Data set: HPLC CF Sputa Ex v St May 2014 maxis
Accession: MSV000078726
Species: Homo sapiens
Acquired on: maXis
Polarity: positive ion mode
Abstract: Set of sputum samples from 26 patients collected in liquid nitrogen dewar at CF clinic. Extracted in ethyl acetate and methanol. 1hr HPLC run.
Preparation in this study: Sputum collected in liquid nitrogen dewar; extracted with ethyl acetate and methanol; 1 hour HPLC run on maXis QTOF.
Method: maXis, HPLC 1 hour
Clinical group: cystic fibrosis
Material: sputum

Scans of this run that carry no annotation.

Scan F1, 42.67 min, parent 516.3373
strong (>30%): 202.124 248.130 266.141 344.184 404.207 456.310 516.330
medium (5-30%): 124.115 174.127 175.112 203.126 220.136 221.137 230.120 231.121 249.132 250.136 261.109 262.118 288.125 345.190 457.312
weak (<5%): 121.064 176.126 177.129 190.120 267.144 317.172 401.253 405.206 406.202 429.373 457.405 513.363 514.343 514.431

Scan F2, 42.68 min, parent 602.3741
strong (>30%): 228.140 246.149 274.146 292.155 542.346
medium (5-30%): 150.130 200.144 201.134 218.159 219.139 225.076 229.139 230.156 247.152 256.136 275.151 293.159 310.171 311.176 366.225 370.199 430.221 433.250 482.324 486.273 488.305 490.241 490.325 493.280 494.284 521.392 543.358 544.370 599.509 600.436 600.529

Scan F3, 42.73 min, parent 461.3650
strong (>30%): 123.110 399.358 443.351 457.328 459.329 459.417 461.360
medium (5-30%): 123.042 134.094 165.183 205.128 205.162 207.101 213.110 221.114 235.128 247.057 252.083 263.168 275.165 291.129 333.127 333.230 343.215 351.147 361.240 373.346 401.197 401.340 405.324 423.205 441.432 444.347 445.345 458.342 459.284

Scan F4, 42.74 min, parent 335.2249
strong (>30%): 132.982 133.069 137.099 153.053 164.984 168.027 193.085 203.111 207.141 208.164 218.079 223.103 224.130 230.909 231.103 249.121 265.164 267.169 270.291 275.161 277.114 277.177 289.148 316.190 319.301 321.344 331.149 331.212 333.164 333.211 333.236
medium (5-30%): 125.053 209.866 233.075 252.898 276.161

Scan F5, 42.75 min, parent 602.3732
strong (>30%): 602.367
medium (5-30%): 335.224 600.421
weak (<5%): 158.961 195.073 226.949 235.137 254.152 279.117 287.192 292.152 292.264 293.145 293.170 301.189 313.219 348.244 379.204 386.124 433.414 490.307 534.369 539.432 542.343 543.359 543.371 543.406 545.380 559.016 598.374 598.431 598.620 599.419 599.474 599.536 600.526

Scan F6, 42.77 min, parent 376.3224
strong (>30%): 121.098 141.095 151.045 164.107 193.087 205.006 205.103 223.099 233.111 234.123 237.152 243.901 247.173 256.096 259.131 263.761 265.099 266.146 277.111 279.157 293.121 307.158 314.170 315.144 316.869 321.234 335.223 336.193 337.179 346.231 351.136 361.284 373.156 373.221 374.252 374.279

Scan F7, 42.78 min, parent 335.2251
strong (>30%): 158.057 193.082 195.087 224.131 242.918 247.210 254.770 265.060 284.179 289.209 331.204 332.217 333.196
medium (5-30%): 123.087 124.076 137.099 139.092 149.123 150.086 184.071 186.122 203.023 205.122 206.083 219.105 250.268 250.897 261.148 263.176 270.291 275.161 277.139 277.220 289.165 291.217 324.825

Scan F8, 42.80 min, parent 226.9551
strong (>30%): 119.054 133.064 139.071 148.977 168.114 172.127 184.109 197.106 210.142 211.135
medium (5-30%): 143.874 153.046 199.896

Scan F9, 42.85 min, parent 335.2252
strong (>30%): 121.104 135.002 136.070 137.062 149.106 150.089 161.137 168.026 179.104 181.087 184.082 195.101 201.056 209.083 215.068 223.105 224.136 225.132 231.139 235.101 235.986 239.152 240.269 242.906 250.907 255.171 264.045 266.036 271.289 277.107 277.139 289.077 291.160 311.059 331.210 332.209

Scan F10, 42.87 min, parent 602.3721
strong (>30%): 602.368
medium (5-30%): 202.995 213.020 219.797 221.155 225.077 226.954 261.318 275.211 281.130 287.201 293.181 313.335 331.221 347.302 361.280 397.157 430.908 442.181 457.403 473.316 493.264 521.395 531.446 542.340 543.375 545.383 559.280 599.366 599.417 599.491 599.538 600.423 600.540
weak (<5%): 320.201 554.484

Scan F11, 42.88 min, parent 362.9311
strong (>30%): 158.965 226.953 361.276
medium (5-30%): 139.045 149.055 159.117 181.089 185.049 193.046 205.134 207.092 210.087 212.003 223.117 227.865 227.967 252.863 261.148 265.145 275.121 276.244 277.183 293.145 297.165 299.172 305.247 343.239 359.151 359.212 359.256 359.292 360.278 360.365 361.162 361.200 361.350

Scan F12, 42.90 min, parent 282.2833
strong (>30%): 135.112 139.111 145.072 149.041 150.023 153.123 160.099 161.123 165.092 170.970 171.978 172.111 175.082 175.108 176.125 202.967 210.990 214.014 218.182 220.993 224.140 240.272
medium (5-30%): 45.931 130.117 248.111

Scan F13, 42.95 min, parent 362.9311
strong (>30%): 158.965 226.953 361.229 361.237 361.270
medium (5-30%): 123.040 142.043 156.138 159.973 165.091 175.050 193.197 195.107 211.984 226.785 265.092 291.152 293.141 300.081 301.214 302.133 303.196 305.142 305.250 359.204 359.257 360.220 360.260 360.317 361.168 361.307

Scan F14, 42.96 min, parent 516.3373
strong (>30%): 202.123 248.129 266.140 344.185 404.204 456.309 516.330
medium (5-30%): 174.127 175.113 203.126 220.135 221.116 230.118 249.131 267.144 317.174 322.201 345.186 400.245 405.206 457.313
weak (<5%): 147.114 157.102 159.118 176.113 177.123 190.120 221.134 250.146 268.147 318.177 343.184 346.194 401.251 458.319 514.428

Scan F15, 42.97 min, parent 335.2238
strong (>30%): 160.973 168.027 194.096 224.136 225.129 228.098 275.154 275.177 306.282 331.206 333.190
medium (5-30%): 60.944 121.086 135.001 175.118 184.068 221.104 221.137 232.210 235.094 237.108 240.299 250.903 252.894 254.792 270.279 273.185 277.133 290.156 328.897 332.046 332.252 332.702 333.014 333.282

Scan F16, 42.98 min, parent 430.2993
strong (>30%): 158.966 160.968 226.951 318.168 427.314
medium (5-30%): 149.096 150.100 159.006 164.988 165.089 167.081 179.130 196.935 203.071 205.128 214.992 222.111 243.100 244.091 260.194 261.186 263.163 288.080 295.148 297.192 317.264 327.672 331.181 341.202 363.179 363.251 375.290 376.123 377.273 378.297 385.224

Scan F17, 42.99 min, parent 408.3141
strong (>30%): 164.103 178.124 192.138 206.154 250.178 266.171
medium (5-30%): 88.064 136.071 148.112 150.089 183.098 184.072 193.087 206.112 207.164 209.111 223.094 223.128 236.164 237.104 247.135 247.207 248.164 251.182 264.266 279.149 295.151 296.199 317.252 343.220 355.250 404.312 405.190 405.245 405.305 406.234

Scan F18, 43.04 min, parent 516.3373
strong (>30%): 202.124 248.129 266.140 344.184 404.203 456.309 516.331
medium (5-30%): 161.061 174.131 203.111 220.135 221.121 230.119 249.133 250.143 267.143 278.141 288.119 304.157 317.176 345.192 400.249 405.219 457.319 460.276
weak (<5%): 119.060 142.075 147.119 175.113 176.112 190.119 193.121 195.066 203.122 401.254 458.315

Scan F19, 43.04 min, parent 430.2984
strong (>30%): 158.966 318.173 430.295
medium (5-30%): 140.130 153.087 159.971 164.994 165.093 165.122 167.070 191.105 193.083 216.133 226.955 235.168 236.068 243.119 259.060 261.156 290.136 297.035 305.143 317.261 319.184 323.148 335.199 361.246 373.275 375.256 385.275 397.232 399.243 413.048 427.312 427.339 428.354

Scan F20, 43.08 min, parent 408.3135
strong (>30%): 164.105 178.121 192.139 206.154 250.183 251.180
medium (5-30%): 53.028 119.095 120.080 121.099 125.126 135.005 136.072 138.082 139.076 148.110 150.089 163.074 165.109 172.001 179.128 184.071 193.143 195.104 220.165 221.179 237.107 237.163 248.161 263.144 266.173 267.170 297.093 389.283 405.303 406.253

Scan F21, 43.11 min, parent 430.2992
strong (>30%): 158.964 318.167 319.171 430.295
medium (5-30%): 127.041 149.061 163.076 167.077 176.101 178.064 179.109 191.092 191.116 192.074 203.110 221.119 226.949 233.113 242.162 244.091 273.145 299.090 307.271 324.271 327.194 359.256 362.172 373.234 373.302 374.234 375.255 399.223 413.325 426.264 427.220 427.306

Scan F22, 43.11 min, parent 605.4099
strong (>30%): 225.077 493.275
medium (5-30%): 133.063 149.057 151.073 179.070 197.079 207.064 208.072 226.075 226.951 263.139 274.144 281.142 321.134 363.139 378.182 381.156 432.244 433.252 434.251 489.322 490.310 494.284 495.290 543.356 545.381 546.381 602.438 603.429
weak (<5%): 153.058 158.971 161.060 180.076 270.977 603.524

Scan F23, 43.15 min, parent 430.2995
strong (>30%): 158.965 318.168 319.171 430.294
medium (5-30%): 121.066 130.046 133.070 135.009 138.059 155.047 158.067 158.916 165.086 167.066 167.990 184.181 191.069 224.092 226.952 227.099 259.152 261.170 273.165 275.170 277.144 278.906 301.172 311.291 373.299 375.172 375.213 375.260 387.334 427.176 427.310 427.343

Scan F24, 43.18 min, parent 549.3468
strong (>30%): 179.074 193.085 207.061 225.079 263.166 265.081 283.271 298.305 325.087 358.114 377.198 378.204 437.208 438.216 489.318 545.403 545.454 545.460 546.374 546.455 547.347 547.372 547.385 547.422
medium (5-30%): 165.170 173.140 197.119 279.136 288.167 296.161 333.282 345.228 413.297 432.252 490.324 528.451

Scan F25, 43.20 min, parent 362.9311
strong (>30%): 158.965 226.953 361.234 361.268 361.304
medium (5-30%): 145.954 160.038 163.071 164.121 165.160 184.078 186.084 193.088 196.013 219.031 237.104 259.018 263.243 275.121 295.152 305.180 307.219 319.228 322.267 338.343 348.120 351.247 359.213 359.276 360.209 360.245 360.345

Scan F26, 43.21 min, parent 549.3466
strong (>30%): 547.400 549.340
medium (5-30%): 123.037 137.060 141.095 143.109 153.050 194.052 226.960 237.114 280.180 290.155 294.285 295.156 321.215 335.285 380.249 380.287 393.061 401.224 434.241 441.151 479.176 485.268 485.380 519.355 533.544 545.410 545.456 546.394 546.438 546.460 547.255 547.320 547.359 547.431

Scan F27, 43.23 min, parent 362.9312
strong (>30%): 158.964 226.953 361.271
medium (5-30%): 62.924 98.964 133.821 137.059 159.964 173.991 174.077 178.003 209.182 227.024 227.955 228.960 238.120 259.026 263.172 295.157 299.121 301.191 304.163 313.739 314.154 317.246 321.161 341.143 359.211 359.256 360.240 360.360 361.002 361.227 361.307

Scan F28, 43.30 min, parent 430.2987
strong (>30%): 158.965 318.168 430.294
medium (5-30%): 123.046 164.994 181.085 213.947 235.140 311.299 319.171 320.182 324.279 362.331 373.311 374.227 375.249 409.242 427.304 427.345 427.351 427.387 428.335
weak (<5%): 127.039 133.048 134.050 157.087 159.966 237.071 311.346 319.221 345.289 355.251 361.238 363.181 375.287 426.372

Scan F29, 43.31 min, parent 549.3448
strong (>30%): 549.341
medium (5-30%): 149.045 149.135 157.109 177.114 207.039 215.141 226.953 276.922 277.137 306.161 321.201 367.200 404.493 445.344 457.438 461.149 484.384 485.288 486.308 487.401 531.435 545.353 545.399 545.443 545.531 546.405 546.464 547.236 547.323 547.356 547.376 547.391 547.409 547.461 547.585

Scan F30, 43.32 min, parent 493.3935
strong (>30%): 158.965 195.104 226.952 263.162 269.135 318.169 381.261 382.268 427.317 430.292 489.297 490.385 491.347 493.392
medium (5-30%): 90.127 123.041 157.027 177.135 191.084 191.152 205.123 325.173 337.226 349.179 374.171 375.206 381.324 396.230 415.271 431.326 438.300 489.350 490.415 491.269 491.313 491.375

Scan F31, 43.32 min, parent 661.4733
strong (>30%): 225.079 549.338 550.354 591.496 657.591 658.501 661.468
medium (5-30%): 158.967 197.085 226.078 226.955 229.223 237.102 265.069 304.199 313.277 335.254 377.201 391.321 405.225 434.262 437.210 486.291 489.331 489.393 490.328 546.379 547.381 551.344 592.486 598.538 601.433 601.446 658.597 659.490 659.572

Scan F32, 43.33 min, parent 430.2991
strong (>30%): 158.965 318.169
medium (5-30%): 113.056 167.079 181.094 184.892 207.106 216.130 218.196 226.952 235.134 246.061 262.101 311.295 319.170 320.175 325.284 331.176 359.226 369.279 371.232 373.321 375.233 377.246 389.223 397.247 415.292 427.320
weak (<5%): 119.862 183.031 203.099 227.097 255.129 276.214 351.214 361.228

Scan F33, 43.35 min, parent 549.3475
strong (>30%): 225.083 298.313 377.202 378.195 437.213 485.282 489.319 545.388 545.419 547.403 549.343
medium (5-30%): 127.115 137.008 167.072 179.070 207.135 213.130 253.149 263.133 270.285 275.118 276.157 311.290 325.089 374.359 419.156 434.235 438.222 457.435 465.539 479.347 488.381 490.317 546.402 546.493 546.836

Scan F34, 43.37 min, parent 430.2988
strong (>30%): 158.966 318.169
medium (5-30%): 100.079 123.077 124.116 135.043 149.065 151.065 163.071 164.117 168.995 172.114 207.099 211.095 213.011 221.120 223.090 226.949 235.098 243.141 263.170 291.105 296.371 301.106 319.172 320.177 323.143 333.247 346.250 371.154 372.895 373.133 374.253 375.208 387.230 427.318

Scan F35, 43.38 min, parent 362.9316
strong (>30%): 158.965 226.953 361.270
medium (5-30%): 111.109 118.092 122.071 123.046 141.844 159.975 160.003 167.085 181.087 193.085 195.012 195.096 209.071 229.967 235.116 250.838 258.133 259.134 261.077 281.050 297.152 299.170 349.187 355.760 359.184 359.200 359.212 359.252 360.175 360.213 360.262 361.227 361.304

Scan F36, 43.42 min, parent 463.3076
strong (>30%): 158.967 461.275 461.363 463.306
medium (5-30%): 123.101 126.064 140.142 151.155 191.136 193.086 205.128 216.929 219.099 232.104 235.135 239.055 246.192 277.137 289.127 306.175 319.167 331.218 350.294 351.180 353.080 387.202 401.260 402.931 417.302 418.278 441.319 443.342 459.361 460.312 460.355 461.436

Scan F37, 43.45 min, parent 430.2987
strong (>30%): 62.934 153.947 158.964 162.052 226.951 233.129 291.149 318.166 355.134 361.283 430.294
medium (5-30%): 119.101 123.041 130.163 153.087 159.968 160.960 167.077 189.126 203.071 235.146 254.246 258.136 258.161 266.103 271.095 273.142 277.150 317.091 324.287 329.215 348.358 371.234 373.211 384.354 427.258

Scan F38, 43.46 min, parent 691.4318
strong (>30%): 184.074 233.081 251.092
medium (5-30%): 158.964 161.098 177.094 185.074 187.072 205.086 223.094 226.953 252.094 269.098 277.181 279.125 279.157 319.189 325.152 325.180 407.212 431.321 435.290 485.272 519.288 520.286 577.354 577.362 607.422 628.458 628.490 629.415 631.416 632.451 688.470 689.490 689.548

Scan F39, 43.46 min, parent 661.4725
strong (>30%): 225.075 549.340 661.465
medium (5-30%): 123.090 179.066 221.116 226.955 235.131 247.203 291.169 325.078 377.196 377.236 378.195 437.195 437.223 489.327 493.282 544.503 546.369 546.383 547.384 550.340 573.474 576.354 591.338 591.500 592.501 601.443 601.490 602.464 657.416 657.495 658.502 659.434 659.507

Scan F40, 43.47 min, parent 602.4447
strong (>30%): 225.076 545.381
medium (5-30%): 161.060 179.071 189.055 207.065 208.070 226.079 281.142 433.256 434.263 488.298 489.315 490.318 493.278 494.279 546.384 600.424 602.437
weak (<5%): 133.067 151.075 179.101 190.062 197.085 226.954 263.132 277.141 299.146 321.133 325.206 381.150 432.243 491.324 543.379 599.467 599.528
